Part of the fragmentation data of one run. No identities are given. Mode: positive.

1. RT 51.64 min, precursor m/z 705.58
186.0771 Th, 120
185.0765 Th, 276
184.0729 Th, 999

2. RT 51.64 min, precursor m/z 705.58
687.6603 Th, 112
186.1108 Th, 72
185.0883 Th, 194
184.1161 Th, 999

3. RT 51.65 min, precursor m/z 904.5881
887.8748 Th, 441
887.1736 Th, 999
886.0567 Th, 216
859.7977 Th, 205
856.8570 Th, 160
846.8315 Th, 237
845.8204 Th, 125
834.6776 Th, 92
826.8585 Th, 126
801.7161 Th, 166
712.9177 Th, 144
703.5429 Th, 231
699.9225 Th, 99
695.9595 Th, 126
660.7619 Th, 112
627.5999 Th, 608
621.6577 Th, 91
619.4969 Th, 91
570.4277 Th, 113
569.4891 Th, 174
541.2470 Th, 149
535.8826 Th, 95
511.4258 Th, 97
505.3978 Th, 100
488.7507 Th, 126
461.4394 Th, 94
432.2050 Th, 122
415.2366 Th, 195
411.3141 Th, 143
375.3652 Th, 209
342.9808 Th, 96
321.1388 Th, 87
312.3725 Th, 164
294.2253 Th, 139
278.2488 Th, 87
227.2210 Th, 113

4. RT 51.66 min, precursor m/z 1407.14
887.7279 Th, 440
886.7285 Th, 695
718.6871 Th, 23
717.6385 Th, 37
704.6456 Th, 583
703.6525 Th, 999
685.6348 Th, 26

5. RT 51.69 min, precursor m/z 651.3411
634.3096 Th, 999
632.9644 Th, 63
595.4385 Th, 68
371.1058 Th, 22
341.4189 Th, 29
321.9788 Th, 312
295.2970 Th, 589
277.3473 Th, 76

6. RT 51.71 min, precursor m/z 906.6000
890.2806 Th, 95
889.6767 Th, 178
888.8671 Th, 999
877.0247 Th, 105
874.8168 Th, 125
870.9911 Th, 98
848.7813 Th, 318
847.7496 Th, 98
846.7510 Th, 91
815.8613 Th, 84
808.2150 Th, 80
785.6308 Th, 75
772.7683 Th, 70
746.4971 Th, 101
734.9880 Th, 82
724.3383 Th, 94
720.7625 Th, 238
708.7498 Th, 70
702.4061 Th, 135
682.2477 Th, 96
654.9205 Th, 87
641.6656 Th, 126
622.6473 Th, 110
620.5770 Th, 157
603.6910 Th, 75
583.6112 Th, 72
544.3401 Th, 73
520.3768 Th, 107
505.4427 Th, 75
430.3213 Th, 130
429.2522 Th, 99
399.2649 Th, 82
344.2838 Th, 82
309.2710 Th, 180
294.2543 Th, 134
255.2548 Th, 148

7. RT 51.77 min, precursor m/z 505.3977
497.2988 Th, 33
488.4781 Th, 354
487.5115 Th, 999
486.5703 Th, 78
477.5585 Th, 38
476.4601 Th, 36
475.4388 Th, 736
473.5428 Th, 22
469.5596 Th, 76
468.7626 Th, 22
450.7028 Th, 20
449.3938 Th, 178
448.5426 Th, 71
447.4290 Th, 60
445.5377 Th, 43
435.5020 Th, 26
432.3807 Th, 104
431.4683 Th, 33
429.5125 Th, 23
419.3932 Th, 28
418.4596 Th, 78
403.4757 Th, 30
393.4511 Th, 30
392.3417 Th, 66
365.3799 Th, 26
337.3081 Th, 29
309.3183 Th, 21
298.3495 Th, 86
297.6860 Th, 21
295.1845 Th, 25
277.2588 Th, 28
211.0803 Th, 22
139.0772 Th, 30
137.1037 Th, 30
123.1377 Th, 23

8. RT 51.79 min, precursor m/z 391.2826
373.4300 Th, 179
279.1583 Th, 942
261.1537 Th, 150
191.2439 Th, 22
167.0191 Th, 216
148.9988 Th, 999
113.1554 Th, 299
71.0450 Th, 137

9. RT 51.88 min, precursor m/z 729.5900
711.6365 Th, 150
670.5054 Th, 577
669.5359 Th, 63
546.5956 Th, 65
184.0487 Th, 999

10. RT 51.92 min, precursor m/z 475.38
458.3862 Th, 120
457.4728 Th, 566
439.4760 Th, 38
433.5072 Th, 25
432.5270 Th, 20
420.1490 Th, 26
419.2956 Th, 999
418.6695 Th, 112
417.4478 Th, 134
405.4674 Th, 43
391.4828 Th, 52
377.4658 Th, 38
363.1594 Th, 120
335.2410 Th, 161
321.3167 Th, 123
317.1850 Th, 331
307.1970 Th, 290
303.1295 Th, 370
289.1027 Th, 459
237.2711 Th, 25
233.2868 Th, 20
223.2609 Th, 22
191.2339 Th, 36
177.1280 Th, 24
169.2135 Th, 228
155.1903 Th, 217
149.1713 Th, 70
141.0911 Th, 318
113.0982 Th, 142
99.1238 Th, 267

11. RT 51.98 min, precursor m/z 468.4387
468.4403 Th, 305
412.3777 Th, 22
368.3513 Th, 999
328.3203 Th, 145
311.2936 Th, 366
123.1165 Th, 44
102.0909 Th, 60

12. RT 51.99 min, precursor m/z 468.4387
450.5125 Th, 35
412.4388 Th, 76
369.1632 Th, 33
368.3928 Th, 999
328.3896 Th, 184
311.3617 Th, 131

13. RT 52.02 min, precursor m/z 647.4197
647.4212 Th, 854
591.3589 Th, 999
535.2962 Th, 559
479.2340 Th, 67

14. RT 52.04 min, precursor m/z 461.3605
444.4057 Th, 37
443.3629 Th, 327
433.4394 Th, 24
425.3437 Th, 20
415.4665 Th, 25
405.2107 Th, 71
403.4691 Th, 28
363.2690 Th, 86
321.2112 Th, 267
307.1557 Th, 389
303.1096 Th, 801
289.1185 Th, 999
251.0606 Th, 24
195.2288 Th, 32
193.1423 Th, 20
191.1722 Th, 30
177.1157 Th, 28
167.1360 Th, 34
155.1344 Th, 652
149.0091 Th, 177
141.1087 Th, 753
123.1247 Th, 23
113.1025 Th, 87
99.1227 Th, 422
85.1168 Th, 368

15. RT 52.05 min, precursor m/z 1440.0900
1381.0557 Th, 42
1380.0930 Th, 69
916.7018 Th, 68
915.6451 Th, 47
890.6482 Th, 58
889.6699 Th, 42
748.6100 Th, 36
747.6105 Th, 159
746.6252 Th, 122
734.5347 Th, 232
733.5826 Th, 999
732.6691 Th, 908
722.5942 Th, 24
721.6091 Th, 132
720.6072 Th, 122
708.5422 Th, 198
707.5809 Th, 868
706.6627 Th, 867

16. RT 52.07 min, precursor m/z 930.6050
913.8961 Th, 202
912.8478 Th, 999
895.2980 Th, 104
867.8922 Th, 80
854.9746 Th, 65
846.2621 Th, 74
843.6365 Th, 66
786.0429 Th, 51
784.5657 Th, 62
779.6517 Th, 51
774.6791 Th, 50
769.8371 Th, 58
745.7869 Th, 63
718.5169 Th, 67
700.5910 Th, 60
690.7165 Th, 79
689.4324 Th, 92
670.7360 Th, 79
653.6870 Th, 102
651.6847 Th, 54
629.7407 Th, 57
611.4808 Th, 56
605.7926 Th, 73
603.6423 Th, 62
583.7188 Th, 70
577.7372 Th, 80
576.5911 Th, 55
561.5081 Th, 62
484.4955 Th, 375
483.5551 Th, 202
470.3782 Th, 138
469.4036 Th, 318
340.4006 Th, 65
322.1622 Th, 53
287.0309 Th, 178
255.2145 Th, 53

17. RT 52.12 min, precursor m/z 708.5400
186.0772 Th, 101
185.0765 Th, 250
184.0730 Th, 999
124.9995 Th, 27

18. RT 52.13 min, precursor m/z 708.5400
186.0594 Th, 104
185.0501 Th, 260
184.0428 Th, 999

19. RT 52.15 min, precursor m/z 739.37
648.4214 Th, 130
647.4207 Th, 34
598.4908 Th, 187
478.3297 Th, 47
465.4678 Th, 41
450.2949 Th, 46
419.2383 Th, 35
366.0561 Th, 27
347.3313 Th, 51
337.3453 Th, 44
318.1656 Th, 30
310.2822 Th, 42
309.2777 Th, 209
305.2221 Th, 24
284.2631 Th, 44
283.2615 Th, 222
281.2420 Th, 36
185.0770 Th, 71
184.0728 Th, 999
171.1412 Th, 27
133.0870 Th, 37
111.0438 Th, 29
95.0847 Th, 43

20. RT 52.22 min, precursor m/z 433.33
416.4045 Th, 63
415.4278 Th, 999
397.4562 Th, 48
377.3572 Th, 182
376.6864 Th, 62
375.4513 Th, 157
363.4240 Th, 60
349.3416 Th, 50
345.1279 Th, 67
321.2728 Th, 35
319.3026 Th, 36
307.1477 Th, 287
293.1293 Th, 308
291.3524 Th, 39
289.1539 Th, 930
288.3423 Th, 89
275.1180 Th, 922
205.1515 Th, 87
195.1800 Th, 100
191.1736 Th, 78
181.0961 Th, 36
179.2137 Th, 47
177.1933 Th, 56
167.0749 Th, 44
151.1703 Th, 36
149.0201 Th, 236
141.1033 Th, 734
139.1207 Th, 47
135.1457 Th, 38
127.0895 Th, 711
125.0904 Th, 47
123.0733 Th, 97
121.0663 Th, 36
109.1453 Th, 73
95.1228 Th, 45
85.1027 Th, 456

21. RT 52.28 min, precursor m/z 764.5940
746.5931 Th, 25
706.5599 Th, 350
624.2875 Th, 22
623.5125 Th, 999
579.5566 Th, 352
578.6008 Th, 29
526.3098 Th, 41
184.0775 Th, 440

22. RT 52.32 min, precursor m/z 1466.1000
1407.0210 Th, 60
917.7689 Th, 39
916.7296 Th, 61
915.6608 Th, 22
748.6385 Th, 96
747.6559 Th, 138
746.6905 Th, 98
734.6134 Th, 545
733.6263 Th, 999
732.6161 Th, 589

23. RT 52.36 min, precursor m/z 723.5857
706.6714 Th, 47
705.6653 Th, 62
667.4654 Th, 34
662.5941 Th, 46
624.5842 Th, 55
623.5621 Th, 461
583.5427 Th, 68
540.4337 Th, 156
467.3854 Th, 237
422.4273 Th, 57
366.3691 Th, 45
362.2653 Th, 21
341.4042 Th, 49
340.3531 Th, 999
302.2090 Th, 227
283.2763 Th, 91
202.1301 Th, 21
184.1474 Th, 124

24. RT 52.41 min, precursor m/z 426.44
408.4189 Th, 999
396.4195 Th, 66
352.3549 Th, 32
336.3587 Th, 23
109.1009 Th, 21

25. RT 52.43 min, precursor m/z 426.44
426.4400 Th, 276
409.4531 Th, 119
408.4423 Th, 999
396.4728 Th, 33
380.4299 Th, 21

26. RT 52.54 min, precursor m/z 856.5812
839.5696 Th, 23
838.7687 Th, 118
820.7172 Th, 21
797.6150 Th, 33
796.6744 Th, 20
776.3676 Th, 68
769.5561 Th, 48
671.6799 Th, 30
570.3509 Th, 44
184.0151 Th, 999

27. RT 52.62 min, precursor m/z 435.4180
417.4095 Th, 85
379.1077 Th, 110
249.2208 Th, 77
221.1897 Th, 91
207.1739 Th, 132
193.1581 Th, 120
189.1634 Th, 91
183.1376 Th, 281
179.1792 Th, 190
179.1427 Th, 183
175.1474 Th, 73
165.1633 Th, 201
165.1270 Th, 169
163.1478 Th, 89
161.1321 Th, 96
155.1066 Th, 87
151.1477 Th, 361
151.1116 Th, 144
149.1322 Th, 106
147.1165 Th, 81
141.0907 Th, 189
137.1322 Th, 819
137.0958 Th, 220
135.1163 Th, 127
125.1321 Th, 80
123.1165 Th, 819
123.0802 Th, 150
121.1009 Th, 152
119.0852 Th, 65
113.0593 Th, 326
111.1164 Th, 310
109.1008 Th, 999
109.0644 Th, 80
107.0852 Th, 103
97.1007 Th, 352
95.0850 Th, 693

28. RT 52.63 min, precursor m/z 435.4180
418.0386 Th, 40
417.4126 Th, 999
399.4072 Th, 121
389.4167 Th, 74
379.2670 Th, 97
365.3238 Th, 95
351.3444 Th, 185
347.3249 Th, 25
337.3200 Th, 134
333.2786 Th, 53
323.3018 Th, 118
319.3203 Th, 35
309.2834 Th, 148
305.2813 Th, 45
295.2724 Th, 119
291.2975 Th, 81
281.2496 Th, 105
277.2316 Th, 45
267.2452 Th, 82
263.2192 Th, 44
253.2007 Th, 76
249.2808 Th, 56
239.2446 Th, 74
235.2222 Th, 39
225.1560 Th, 50
221.2191 Th, 49
211.1376 Th, 42
207.2031 Th, 58
197.1709 Th, 34
193.1869 Th, 44
183.1388 Th, 46
165.1555 Th, 82
151.1371 Th, 47
137.1331 Th, 59
123.1252 Th, 62
109.1193 Th, 41

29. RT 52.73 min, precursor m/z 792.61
775.7209 Th, 21
774.7604 Th, 35
734.6563 Th, 166
733.6356 Th, 58
651.5912 Th, 123
607.6474 Th, 999
606.7123 Th, 186
605.6395 Th, 135
184.0690 Th, 129

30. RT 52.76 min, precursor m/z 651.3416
634.3770 Th, 999
633.5983 Th, 214
595.3920 Th, 23
322.0242 Th, 311
295.2997 Th, 681
277.2995 Th, 72

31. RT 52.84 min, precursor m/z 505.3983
488.5284 Th, 83
487.5350 Th, 999
486.7314 Th, 71
475.5132 Th, 217
469.5159 Th, 78
463.4676 Th, 27
459.4651 Th, 38
449.4478 Th, 278
448.7451 Th, 41
447.5146 Th, 89
445.3872 Th, 43
431.3670 Th, 29
421.3915 Th, 31
403.4458 Th, 29
393.4615 Th, 37
392.4305 Th, 375
375.2521 Th, 26
365.4241 Th, 35
361.3551 Th, 44
291.2840 Th, 20
267.1891 Th, 29
255.2408 Th, 20
193.1546 Th, 25
177.2041 Th, 20
151.1944 Th, 33
137.1820 Th, 27
123.1403 Th, 42

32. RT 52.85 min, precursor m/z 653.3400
636.4146 Th, 999
635.7632 Th, 323
634.9349 Th, 96
617.6207 Th, 22
608.6898 Th, 42
597.5240 Th, 117
596.4250 Th, 21
569.5934 Th, 55
549.7395 Th, 28
351.3333 Th, 25
342.4023 Th, 21
341.4238 Th, 50
324.0880 Th, 182
323.0888 Th, 101
322.1132 Th, 112
297.3201 Th, 185
296.2939 Th, 179
295.3225 Th, 317
201.1877 Th, 34
197.1679 Th, 23
159.0889 Th, 24
143.0380 Th, 23

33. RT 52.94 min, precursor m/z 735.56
187.0807 Th, 33
186.0772 Th, 276
185.0764 Th, 369
184.0730 Th, 999
124.9995 Th, 39

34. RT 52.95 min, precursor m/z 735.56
187.0726 Th, 33
186.0531 Th, 271
185.0522 Th, 376
184.0606 Th, 999

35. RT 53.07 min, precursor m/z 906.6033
889.6804 Th, 324
888.7097 Th, 999
881.3887 Th, 70
876.7559 Th, 89
872.8336 Th, 61
871.7540 Th, 70
871.1048 Th, 105
848.7679 Th, 119
846.6382 Th, 206
830.7878 Th, 60
790.3555 Th, 77
774.7867 Th, 82
761.1809 Th, 66
760.5295 Th, 94
723.8163 Th, 89
655.4833 Th, 134
650.4650 Th, 76
640.2354 Th, 64
639.3860 Th, 77
629.6557 Th, 96
628.9226 Th, 59
623.4265 Th, 70
613.6168 Th, 60
612.5889 Th, 106
592.3864 Th, 72
583.4656 Th, 64
580.4636 Th, 62
549.2650 Th, 60
412.4861 Th, 62
326.3722 Th, 341
310.3564 Th, 276
309.2709 Th, 899
308.2773 Th, 177
297.3168 Th, 96
281.2351 Th, 60
227.1165 Th, 284

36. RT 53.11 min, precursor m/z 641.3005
624.2252 Th, 999
622.9827 Th, 48
622.3469 Th, 20
340.0136 Th, 252
267.2483 Th, 485

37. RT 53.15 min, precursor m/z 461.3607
444.4479 Th, 46
443.4628 Th, 361
442.8429 Th, 47
433.2671 Th, 36
415.3756 Th, 60
405.3071 Th, 34
404.4840 Th, 24
403.4729 Th, 37
377.3201 Th, 22
363.3483 Th, 31
321.1714 Th, 276
307.2722 Th, 374
303.0900 Th, 761
289.1084 Th, 999
287.2838 Th, 21
275.2182 Th, 22
233.2921 Th, 25
207.2093 Th, 52
193.2244 Th, 22
191.2249 Th, 34
179.1637 Th, 23
167.0645 Th, 36
155.1432 Th, 543
149.0363 Th, 109
141.1261 Th, 710
99.1014 Th, 400
85.0471 Th, 331
83.0709 Th, 74

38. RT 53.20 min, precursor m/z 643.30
626.9392 Th, 21
626.2165 Th, 999
624.9908 Th, 167
342.1252 Th, 128
341.1358 Th, 37
340.1192 Th, 45
269.3317 Th, 146
267.2459 Th, 236
250.2083 Th, 24
249.2595 Th, 21

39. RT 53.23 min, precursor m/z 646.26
638.0664 Th, 36
637.2440 Th, 72
629.3714 Th, 294
628.5698 Th, 999
627.5709 Th, 321
616.7620 Th, 37
614.6945 Th, 62
610.5286 Th, 87
609.6348 Th, 76
604.5721 Th, 46
601.8257 Th, 50
600.7307 Th, 117
599.5047 Th, 37
590.3814 Th, 128
589.4656 Th, 64
588.5722 Th, 43
586.6496 Th, 145
585.4897 Th, 51
548.7229 Th, 85
534.4034 Th, 85
473.4997 Th, 41
432.4620 Th, 50
420.3817 Th, 48
419.4852 Th, 55
418.5015 Th, 54
404.3387 Th, 67
378.2577 Th, 36
364.4414 Th, 139
363.7935 Th, 41
361.2411 Th, 39
344.0905 Th, 39
322.2677 Th, 56
311.2914 Th, 65
309.3760 Th, 119
307.3081 Th, 44
267.3225 Th, 35

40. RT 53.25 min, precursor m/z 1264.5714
1247.3967 Th, 272
1246.7272 Th, 325
1232.0062 Th, 143
1228.1449 Th, 112
1210.0994 Th, 105
1206.4730 Th, 76
1122.4414 Th, 108
1103.1079 Th, 88
1061.8168 Th, 292
1049.0222 Th, 157
973.9682 Th, 138
899.6680 Th, 122
838.6906 Th, 202
783.7401 Th, 762
782.7427 Th, 999
767.6812 Th, 110
758.6154 Th, 99
744.6292 Th, 122
733.7408 Th, 84
727.6677 Th, 74
710.7763 Th, 100
690.5458 Th, 154
678.6964 Th, 93
666.7419 Th, 206
636.5312 Th, 73
632.4218 Th, 75
583.5116 Th, 92
575.5936 Th, 133
514.7299 Th, 117
482.5272 Th, 77
440.6708 Th, 83
366.1699 Th, 151
310.3704 Th, 404
309.2919 Th, 640
308.3528 Th, 212
307.2568 Th, 434

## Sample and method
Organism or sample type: Homo sapiens
MS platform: LTQ Orbitrap Velos
Method: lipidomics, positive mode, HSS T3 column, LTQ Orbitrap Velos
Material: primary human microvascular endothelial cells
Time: 48 h
Extract: MPLEx chloroform phase (lipids)
Treatment: mock infection
Project: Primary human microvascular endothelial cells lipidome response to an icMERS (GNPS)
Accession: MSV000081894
